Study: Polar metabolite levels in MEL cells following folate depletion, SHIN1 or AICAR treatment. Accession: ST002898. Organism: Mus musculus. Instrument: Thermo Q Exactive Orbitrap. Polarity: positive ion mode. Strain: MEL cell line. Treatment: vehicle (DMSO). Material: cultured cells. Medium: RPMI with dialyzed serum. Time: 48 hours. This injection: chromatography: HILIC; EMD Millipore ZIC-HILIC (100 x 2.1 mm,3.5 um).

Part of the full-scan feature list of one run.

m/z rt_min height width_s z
272.258 2.18 5.6e5 11 -
193.144 2.20 1.8e6 7 -
314.098 2.20 1.3e6 10 -
88.039 2.20 8.0e5 29 -
225.124 2.20 4.8e5 9 -
512.335 2.20 4.2e5 10 1
534.127 2.20 4.2e5 7 -
428.250 2.20 3.9e5 7 -
309.083 2.20 3.9e5 4 -
252.062 2.20 3.8e5 4 -
302.305 2.20 3.5e5 20 -
271.202 2.20 3.3e5 10 -
303.155 2.20 3.0e5 4 -
373.124 2.20 2.8e5 7 -
268.175 2.20 2.5e5 4 -
291.071 2.20 4.3e5 6 -
232.045 2.22 2.1e6 7 -
271.093 2.22 1.8e6 16 1
319.114 2.22 1.7e6 10 -
135.102 2.22 1.5e6 6 -
169.097 2.22 1.5e6 9 -
256.082 2.22 1.3e6 7 -
175.072 2.22 8.7e5 6 -
280.093 2.22 6.9e5 10 -
327.201 2.22 4.9e5 6 -
383.130 2.22 3.8e5 4 -
259.062 2.22 3.2e5 7 -
333.129 2.22 3.1e5 7 -
450.322 2.22 3.0e5 9 -
326.108 2.22 3.0e5 7 -
385.125 2.22 2.9e5 6 -
340.124 2.22 2.8e5 10 -
298.113 2.22 2.6e5 4 -
380.119 2.22 2.5e5 6 -
281.134 2.23 1.1e6 6 -
239.175 2.25 2.1e6 16 -
121.040 2.25 2.0e6 7 -
139.050 2.25 1.7e6 10 -
301.103 2.25 1.6e6 9 -
114.055 2.25 1.5e6 13 -
253.103 2.25 1.4e6 7 -
156.066 2.25 1.4e6 9 -
237.160 2.25 1.3e6 7 -
240.098 2.25 1.3e6 11 -
264.071 2.25 1.2e6 5 -
132.066 2.25 1.2e6 9 -
144.066 2.25 1.2e6 9 -
241.191 2.25 1.2e6 10 -
161.045 2.25 1.1e6 4 -
298.103 2.25 9.9e5 7 -
238.083 2.25 9.5e5 10 -
272.076 2.25 9.4e5 16 -
226.071 2.25 8.2e5 7 -
200.069 2.25 8.1e5 6 -
461.349 2.25 8.1e5 4 -
274.032 2.25 7.8e5 7 -
430.098 2.25 6.8e5 8 1
306.118 2.25 6.8e5 6 -
304.066 2.25 6.5e5 6 -
269.150 2.25 6.0e5 6 -
397.135 2.25 5.9e5 5 -
196.072 2.25 5.9e5 9 -
440.120 2.25 5.8e5 6 -
276.108 2.25 5.4e5 14 -
252.207 2.25 5.4e5 6 -
286.054 2.25 5.1e5 6 -
350.108 2.25 5.1e5 7 -
265.093 2.25 4.8e5 4 -
301.049 2.25 4.7e5 6 -
266.077 2.25 4.7e5 6 -
285.061 2.25 4.4e5 6 -
384.223 2.25 4.3e5 4 -
367.098 2.25 4.2e5 4 -
493.128 2.25 4.1e5 4 -
365.083 2.25 3.7e5 4 -
361.124 2.25 3.6e5 17 -
327.119 2.25 3.5e5 6 -
286.092 2.25 3.4e5 10 -
263.124 2.25 3.2e5 4 -
390.103 2.25 3.1e5 9 -
267.098 2.25 3.0e5 6 -
296.233 2.25 3.0e5 6 -
300.119 2.25 2.2e6 9 -
272.124 2.25 1.2e6 6 -
266.124 2.25 1.1e6 7 -
424.126 2.25 1.0e6 5 -
490.287 2.25 8.2e5 6 -
329.098 2.25 5.2e5 10 -
334.113 2.25 4.2e5 14 -
534.314 2.25 3.9e5 6 -
342.130 2.25 3.8e5 11 -
315.119 2.27 2.0e6 5 1
164.082 2.27 1.8e6 7 -
287.087 2.27 1.6e6 7 -
205.059 2.27 1.5e6 10 -
212.056 2.27 1.4e6 17 -
148.097 2.27 1.2e6 6 -
197.045 2.27 1.2e6 9 -
216.087 2.27 1.2e6 26 -
241.082 2.27 1.2e6 30 -
102.055 2.27 1.2e6 30 -
254.077 2.27 1.0e6 10 -
204.087 2.27 1.0e6 9 -
446.260 2.27 1.0e6 4 -
316.114 2.27 1.0e6 10 -
123.055 2.27 9.5e5 10 -
255.098 2.27 9.4e5 7 -
303.082 2.27 8.6e5 9 -
300.071 2.27 7.9e5 8 -
197.165 2.27 7.6e5 7 -
285.072 2.27 7.5e5 13 -
182.093 2.27 7.5e5 9 -
304.103 2.27 7.2e5 13 -
378.103 2.27 6.5e5 9 -
142.050 2.27 6.3e5 29 -
271.151 2.27 6.2e5 6 -
328.114 2.27 6.1e5 22 -
322.113 2.27 5.8e5 5 -
270.060 2.27 5.8e5 7 -
283.092 2.27 5.8e5 11 -
365.119 2.27 5.4e5 11 -
417.114 2.27 5.1e5 9 -
271.104 2.27 4.9e5 7 -
349.124 2.27 4.7e5 7 -
327.081 2.27 4.6e5 9 -
282.072 2.27 4.5e5 4 -
312.119 2.27 4.4e5 13 -
267.134 2.27 4.3e5 3 -
389.120 2.27 4.3e5 4 -
388.135 2.27 4.3e5 4 -
313.103 2.27 4.2e5 16 -
416.083 2.27 4.2e5 6 -
287.124 2.27 4.0e5 4 -
281.077 2.27 4.0e5 4 -
376.135 2.27 3.9e5 7 -
368.119 2.27 3.9e5 7 -
355.114 2.27 3.7e5 4 -
383.120 2.27 3.7e5 3 -
356.109 2.27 3.7e5 4 -
269.113 2.27 3.7e5 6 -
279.109 2.27 3.6e5 4 -
345.093 2.27 3.6e5 9 -
372.092 2.27 3.6e5 7 -
280.239 2.27 3.6e5 10 -
345.129 2.27 3.4e5 6 -
327.155 2.27 3.4e5 4 -
263.114 2.27 3.2e5 9 -
296.075 2.27 3.2e5 3 -
382.077 2.27 3.2e5 4 -
336.093 2.27 3.1e5 4 -
256.093 2.28 1.9e6 10 -
325.122 2.28 8.2e5 6 -
402.233 2.28 8.0e5 4 -
326.244 2.28 7.7e5 6 -
330.130 2.28 6.6e5 20 -
344.109 2.28 3.2e5 7 -
217.098 2.29 1.6e6 9 -
246.061 2.29 1.4e6 14 -
137.035 2.29 1.3e6 11 -
276.071 2.29 1.3e6 9 -
227.103 2.29 1.3e6 14 -
267.170 2.29 1.2e6 8 -
134.081 2.29 8.5e5 11 -
196.097 2.29 7.8e5 10 -
340.113 2.29 7.3e5 6 -
120.066 2.29 4.7e5 19 -
296.088 2.29 4.6e5 4 -
380.256 2.29 4.6e5 9 -
103.039 2.29 4.6e5 6 -
373.136 2.29 3.7e5 9 -
293.098 2.29 3.5e5 13 -
369.141 2.29 3.4e5 3 -
326.135 2.29 3.3e5 6 -
314.135 2.29 2.9e5 9 -
316.103 2.29 2.9e5 16 -
400.244 2.29 2.7e5 6 -
324.092 2.29 2.6e5 4 -
255.134 2.29 2.6e5 4 -
277.103 2.32 2.1e6 20 -
126.042 2.32 1.2e6 10 -
466.136 2.32 9.7e5 7 -
207.038 2.32 9.1e5 10 -
341.098 2.32 7.6e5 9 -
799.670 2.32 7.2e5 33 -
168.077 2.32 6.8e5 13 -
82.956 2.32 6.6e5 22 -
212.128 2.32 6.2e5 12 -
128.107 2.32 5.8e5 7 -
388.099 2.32 5.0e5 16 -
358.207 2.32 4.5e5 9 -
731.607 2.32 4.5e5 6 -
342.066 2.32 4.2e5 13 -
357.092 2.32 3.6e5 22 -
465.141 2.32 3.5e5 4 -
262.129 2.32 3.1e5 6 -
339.130 2.32 2.7e5 4 -
274.112 2.32 2.7e5 6 -
282.217 2.32 2.6e5 4 -
318.120 2.32 2.6e5 4 -
297.119 2.32 2.4e5 4 -
648.629 2.34 1.5e6 40 1
115.039 2.34 1.3e6 13 -
188.064 2.34 1.2e6 12 -
369.104 2.34 1.1e6 7 1
259.022 2.34 1.1e6 9 -
463.106 2.34 5.4e5 7 -
767.541 2.34 5.4e5 7 -
811.606 2.34 5.4e5 16 -
703.546 2.34 5.3e5 10 -
152.047 2.34 4.8e5 17 -
720.552 2.34 4.4e5 10 -
308.086 2.34 3.4e5 4 -
284.075 2.34 2.7e5 7 -
185.065 2.37 2.0e6 7 -
117.055 2.37 1.8e6 22 -
217.105 2.37 9.6e5 12 -
185.068 2.37 9.2e5 7 -
236.103 2.37 7.1e5 14 -
184.988 2.37 6.9e5 10 -
816.642 2.37 5.6e5 6 -
278.107 2.37 4.1e5 4 -
291.082 2.37 3.3e5 6 -
801.620 2.37 3.1e5 9 -
125.108 2.37 3.1e5 6 -
316.066 2.37 3.0e5 4 -
363.104 2.37 2.5e5 10 -
198.132 2.39 3.8e5 7 -
770.568 2.39 3.0e5 10 -
253.082 2.39 2.6e5 6 -
147.073 2.41 1.1e6 13 -
331.114 2.41 8.6e5 27 -
182.056 2.41 6.1e5 12 -
333.093 2.41 6.0e5 20 1
219.098 2.41 5.7e5 23 -
154.050 2.41 4.0e5 10 -
130.159 2.41 3.3e5 7 -
249.040 2.41 3.3e5 13 -
88.076 2.41 3.2e5 6 -
292.091 2.41 3.1e5 9 -
170.064 2.41 2.9e5 7 -
100.076 2.44 1.8e6 13 -
212.149 2.44 1.2e6 16 -
174.076 2.44 1.0e6 19 -
281.029 2.44 3.8e5 20 -
262.092 2.46 1.8e6 36 1
184.061 2.46 1.6e6 24 -
172.061 2.46 1.5e6 37 -
227.139 2.46 9.6e5 27 -
167.118 2.46 7.5e5 17 -
195.040 2.46 6.3e5 14 -
244.043 2.46 5.8e5 12 -
259.112 2.46 5.2e5 20 -
303.119 2.46 4.8e5 17 -
213.099 2.46 4.7e5 10 -
305.050 2.46 4.6e5 13 -
177.112 2.46 4.2e5 9 -
331.077 2.46 3.6e5 12 -
287.107 2.46 3.4e5 10 -
324.129 2.47 3.3e5 10 -
214.091 2.49 7.5e5 23 -
190.108 2.49 5.6e5 20 -
177.087 2.49 5.4e5 13 -
202.091 2.49 5.0e5 22 -
233.113 2.49 4.9e5 14 -
205.072 2.49 4.0e5 9 -
186.076 2.49 3.5e5 7 -
237.049 2.49 3.3e5 6 -
700.528 2.49 2.7e5 6 -
348.104 2.49 2.6e5 12 -
263.088 2.49 4.0e5 16 -
273.072 2.51 1.9e6 18 1
324.080 2.51 1.8e6 16 1
139.087 2.51 1.6e6 12 -
308.098 2.51 1.5e6 12 -
194.056 2.51 1.3e6 12 -
143.045 2.51 1.1e6 13 -
360.363 2.51 8.8e5 30 -
257.113 2.51 8.4e5 19 -
115.050 2.51 7.4e5 12 -
178.086 2.51 6.3e5 12 -
233.077 2.51 6.3e5 17 -
166.061 2.51 6.0e5 13 -
212.067 2.51 5.9e5 13 -
206.103 2.51 5.8e5 12 -
787.666 2.51 5.4e5 14 -
263.076 2.51 5.3e5 10 -
348.093 2.51 5.2e5 22 -
742.575 2.51 5.2e5 12 -
252.098 2.51 5.0e5 23 -
211.144 2.51 4.7e5 19 -
208.072 2.51 4.6e5 12 -
307.114 2.51 4.5e5 17 -
261.080 2.51 4.2e5 13 -
303.045 2.51 3.7e5 12 -
276.119 2.51 2.4e5 4 -
204.051 2.54 2.1e6 14 -
148.061 2.54 1.2e6 10 -
358.125 2.54 1.1e6 9 1
123.092 2.54 8.1e5 10 -
313.114 2.54 6.6e5 16 -
176.056 2.54 6.0e5 17 -
195.085 2.54 5.9e5 12 -
128.034 2.54 5.8e5 12 -
208.082 2.54 5.4e5 29 -
776.642 2.54 5.2e5 23 -
140.071 2.54 4.8e5 9 -
125.035 2.54 4.8e5 10 -
188.092 2.54 4.6e5 13 -
192.050 2.54 4.2e5 10 -
149.071 2.54 4.1e5 7 -
731.606 2.54 3.9e5 13 -
321.093 2.54 3.7e5 13 -
200.092 2.54 3.7e5 12 -
293.017 2.54 3.2e5 10 -
461.349 2.54 2.7e5 16 -
184.072 2.56 2.2e6 26 -
212.103 2.56 2.0e6 22 -
271.056 2.56 1.3e6 12 -
172.097 2.56 9.5e5 16 -
277.043 2.56 6.2e5 13 1
124.076 2.56 5.8e5 12 -
231.049 2.56 5.1e5 7 -
302.135 2.56 4.7e5 9 -
116.034 2.56 4.6e5 6 -
153.102 2.56 4.1e5 9 -
168.066 2.56 3.8e5 16 -
168.049 2.56 3.7e5 6 -
326.145 2.56 3.5e5 12 -
258.125 2.56 3.3e5 14 -
312.326 2.56 3.2e5 19 -
124.087 2.56 3.2e5 10 -
278.106 2.56 2.4e5 4 -
198.077 2.58 1.2e6 17 -
145.076 2.58 7.0e5 11 -
156.139 2.58 5.6e5 20 -
95.060 2.58 5.1e5 10 -
816.642 2.58 4.8e5 13 -
327.081 2.58 2.8e5 4 -
249.061 2.61 1.0e6 14 -
381.104 2.61 5.2e5 10 1
230.139 2.61 4.8e5 37 -
121.076 2.61 4.4e5 16 -
270.097 2.61 3.5e5 12 -
309.129 2.61 2.6e5 6 -
361.366 2.61 2.5e5 23 -
307.069 2.63 2.1e6 6 1
127.043 2.63 2.0e6 7 -
197.092 2.63 1.5e6 26 -
138.092 2.63 1.4e6 13 -
282.118 2.63 1.3e6 14 -
200.068 2.63 8.9e5 13 -
251.088 2.63 7.3e5 15 -
174.087 2.63 5.7e5 13 -
281.106 2.63 3.4e5 13 -
304.114 2.63 3.3e5 14 -
245.063 2.63 3.3e5 10 -
360.140 2.63 2.7e5 4 -
276.119 2.63 2.7e5 7 -
265.103 2.63 2.5e5 10 -
288.091 2.63 2.4e5 11 -
289.122 2.63 2.4e5 4 -
222.040 2.65 1.7e6 17 -
127.012 2.65 1.6e6 10 -
91.717 2.65 5.6e5 19 -
703.546 2.65 3.6e5 11 -
129.051 2.65 3.0e5 9 -
267.059 2.65 2.7e5 9 -
267.091 2.65 2.5e5 4 -
107.061 2.68 4.2e5 13 -
275.076 2.68 3.0e5 10 -
341.109 2.70 1.2e6 13 1
183.113 2.70 9.8e5 19 -
271.043 2.70 9.0e5 13 1
311.099 2.70 4.8e5 6 -
114.032 2.70 3.9e5 10 -
251.114 2.70 3.7e5 14 -
134.045 2.70 3.0e5 6 -
748.579 2.70 3.0e5 13 -
84.285 2.70 2.8e5 11 -
229.118 2.73 1.7e6 24 -
149.032 2.73 1.4e6 14 -
266.114 2.73 1.4e6 19 1
315.015 2.73 1.3e6 3 -
304.300 2.73 9.3e5 27 -
254.187 2.73 7.7e5 21 -
198.132 2.73 7.2e5 17 -
96.021 2.73 6.6e5 11 -
121.061 2.73 6.2e5 10 -
256.043 2.73 5.0e5 3 -
317.013 2.73 4.4e5 6 -
348.083 2.73 4.3e5 10 1
787.667 2.73 4.0e5 9 -
361.039 2.73 3.0e5 4 -
74.097 2.73 2.9e5 7 -
359.109 2.73 2.8e5 4 -
344.096 2.73 2.5e5 4 -
360.104 2.73 2.4e5 6 -
398.119 2.73 2.4e5 4 -
127.014 2.75 8.8e5 6 -
401.069 2.75 6.1e5 19 1
